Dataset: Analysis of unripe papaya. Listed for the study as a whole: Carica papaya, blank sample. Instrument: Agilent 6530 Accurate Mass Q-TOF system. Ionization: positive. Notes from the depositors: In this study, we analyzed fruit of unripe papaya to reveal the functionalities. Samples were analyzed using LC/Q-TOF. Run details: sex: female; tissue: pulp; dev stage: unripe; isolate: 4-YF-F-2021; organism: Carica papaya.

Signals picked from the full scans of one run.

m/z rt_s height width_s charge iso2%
319.282 2043 1.1e4 6 - -
336.311 2043 2.3e4 6 1 -
280.262 2044 5.4e4 6 1 -
304.247 2044 1.1e4 6 - -
199.168 2045 1.4e4 7 - -
111.116 2045 5.4e3 7 - -
287.220 2045 9.1e3 7 1 -
292.283 2047 6.8e3 7 - -
275.256 2047 9.3e3 7 1 -
388.391 2057 1.5e4 5 1 5
489.224 2059 4.3e4 5 1 7
506.251 2059 2.2e4 5 1 10
547.277 2059 1.3e4 5 1 9
520.267 2059 5.6e3 5 1 -
280.261 2061 1.5e4 9 - -
339.230 2061 7.7e3 5 - -
279.157 2066 5.2e3 74 - -
463.128 2070 5.3e3 5 1 31
445.117 2071 5.2e3 5 1 36
340.392 2074 6.5e4 8 1 -
268.261 2074 2.8e4 5 1 -
784.579 2075 9.2e3 124 - -
782.565 2075 9.4e3 160 1 -
758.565 2075 7.0e3 158 1 -
391.282 2076 5.4e3 70 - -
280.261 2076 4.7e3 8 - -
785.582 2076 4.4e3 74 1 -
352.318 2082 6.7e3 8 - -
177.126 2092 6.8e3 5 1 -
357.240 2092 4.7e3 5 1 -
256.261 2097 4.2e3 5 1 -
394.349 2103 4.6e3 13 - -
350.324 2105 5.1e3 14 - -
902.568 2106 5.0e3 24 - -
256.262 2114 1.1e5 6 1 2
922.010 2119 2.2e4 2 - -
149.023 2120 2.3e4 6 1 -
420.214 2120 8.8e3 6 1 -
398.232 2121 3.8e5 5 1 4
456.287 2121 2.7e4 6 1 7
436.188 2121 6.9e3 6 - -
498.296 2121 5.1e3 5 1 -
163.075 2127 5.0e3 27 - -
121.051 2128 4.3e3 2 - -
121.051 2132 9.4e3 1 - -
239.128 2136 4.7e3 11 - -
368.424 2141 6.1e5 7 1 4
327.251 2145 5.2e3 5 - -
958.642 2146 4.1e3 18 - -
172.131 2146 5.3e3 3 - -
370.435 2147 8.7e3 2 - -
282.278 2147 7.2e5 7 1 -
179.072 2147 1.7e4 2 1 -
284.289 2147 1.4e4 2 - -
489.403 2147 1.4e4 2 - -
398.236 2147 1.0e4 2 - -
265.255 2147 4.4e3 2 1 -
340.397 2147 4.3e3 2 - -
563.549 2147 2.8e4 6 1 9
291.198 2147 1.5e4 2 - -
282.282 2148 6.9e5 2 - -
179.069 2148 2.0e4 6 - -
284.285 2148 1.5e4 3 - -
370.428 2148 6.3e3 9 - -
161.059 2148 5.1e3 10 1 -
121.051 2149 2.6e4 1 - -
922.010 2149 6.6e3 1 - -
415.042 2149 6.3e3 1 - -
172.132 2149 5.9e3 5 - -
265.251 2149 4.0e3 3 - -
149.022 2150 5.7e3 59 1 -
340.391 2150 4.2e3 51 - -
398.230 2152 1.0e4 39 - -
488.392 2153 6.5e4 29 1 -
327.251 2153 6.4e3 21 - -
782.565 2155 5.5e3 10 - -
758.564 2157 5.3e3 10 1 35
429.370 2157 5.5e3 10 1 11
420.317 2158 2.4e4 49 - -
419.313 2159 8.0e4 47 - -
421.320 2161 4.2e3 29 1 -
270.277 2168 1.3e4 6 1 -
239.127 2179 5.0e3 138 - -
554.172 2189 6.0e3 5 1 48
371.099 2189 5.4e3 5 - -
444.378 2199 8.8e3 7 - -
208.168 2200 4.6e3 6 - -
226.178 2200 2.4e4 7 1 -
417.364 2200 4.5e3 7 1 -
408.363 2203 4.8e3 9 - -
364.340 2206 5.0e3 8 1 -
452.375 2206 9.5e3 17 - -
444.378 2218 1.0e4 9 - -
417.364 2218 6.2e3 8 1 -
228.194 2218 3.6e4 8 1 -
244.189 2218 2.6e4 7 1 3
226.178 2218 2.6e4 8 1 -
593.272 2231 7.1e3 6 1 -
610.180 2242 1.8e4 37 - -
612.179 2244 7.8e3 37 - -
611.181 2244 9.7e3 37 - -
816.650 2250 1.2e4 33 1 -
284.293 2269 6.0e4 7 1 -
363.251 2282 8.5e3 9 - -
937.659 2288 4.7e3 22 - -
310.308 2289 1.3e4 8 - -
776.227 2289 5.0e3 13 1 -
936.656 2289 8.1e3 22 - -
359.313 2291 6.1e3 7 - -
628.190 2305 8.3e3 6 1 48
794.575 2307 4.6e3 13 1 -
343.282 2314 4.7e3 7 1 -
510.412 2331 1.2e4 21 1 12
239.127 2331 4.5e3 129 - -
688.498 2336 4.3e3 9 - -
758.217 2340 8.3e3 173 - -
742.579 2350 7.3e3 16 1 24
724.568 2353 4.5e3 16 - -
954.608 2357 1.2e4 16 1 -
760.216 2361 5.6e3 167 - -
679.436 2364 4.7e3 13 - -
677.429 2365 3.9e4 13 - -
708.474 2365 4.9e3 13 1 -
735.482 2366 1.2e4 12 1 -
777.492 2366 6.6e3 13 1 -
770.610 2366 4.2e3 21 - -
678.433 2368 1.7e4 13 - -
759.217 2368 6.4e3 176 - -
935.643 2385 9.6e3 23 - -
934.640 2387 1.8e4 22 - -
742.581 2388 4.6e3 14 - -
607.288 2402 2.2e4 8 1 10
371.313 2409 1.1e4 9 1 9
531.404 2412 4.3e3 13 - -
458.417 2413 6.0e3 23 1 -
485.428 2414 9.7e3 24 - -
113.132 2418 8.2e3 9 - -
429.381 2418 4.5e3 17 1 -
279.157 2418 1.2e4 10 1 -
167.033 2418 5.3e3 9 1 -
185.116 2419 4.4e3 17 - -
391.282 2419 3.8e5 9 1 4
427.376 2419 7.8e4 18 1 -
444.402 2419 2.6e4 18 1 6
149.022 2419 4.0e4 10 1 -
429.238 2419 5.6e3 9 - -
422.324 2419 5.4e3 11 1 -
449.340 2420 6.9e3 16 - -
960.655 2420 4.7e3 21 - -
537.163 2436 8.5e3 19 - -
538.160 2436 6.2e3 19 1 -
536.162 2438 1.7e4 18 - -
702.209 2451 6.4e3 9 1 -
568.453 2460 5.8e3 31 - -
530.438 2472 4.1e3 20 - -
516.422 2472 2.1e4 19 - -
675.672 2475 7.1e3 9 - -
338.340 2475 1.5e5 11 1 3
517.426 2475 7.0e3 19 - -
758.566 2484 1.2e5 25 1 13
566.305 2484 4.2e3 13 - -
774.559 2485 8.1e3 19 1 -
740.519 2487 6.4e3 18 1 -
716.518 2487 4.1e3 20 - -
575.500 2494 9.3e3 18 - -
879.573 2494 6.2e3 22 1 28
878.570 2495 1.2e4 24 - -
796.525 2496 5.2e3 39 - -
780.547 2501 9.0e3 32 1 -
239.127 2530 4.2e3 50 - -
112.007 2555 5.4e3 23 - -
225.987 2556 4.3e3 14 - -
182.962 2556 7.4e3 18 - -
151.035 2556 1.6e4 26 - -
224.989 2558 4.2e3 15 - -
223.988 2559 1.2e4 19 - -
127.024 2559 1.2e4 27 - -
111.010 2560 5.6e3 24 - -
168.050 2560 7.2e3 24 - -
110.009 2562 2.5e4 29 - -
198.940 2569 6.1e3 32 - -
239.966 2570 4.1e3 20 - -
84.960 2575 9.7e3 36 - -
125.986 2575 1.2e4 41 - -
143.001 2578 6.8e3 40 - -
149.952 2626 4.2e3 76 - -
922.010 2673 7.9e3 3 1 -
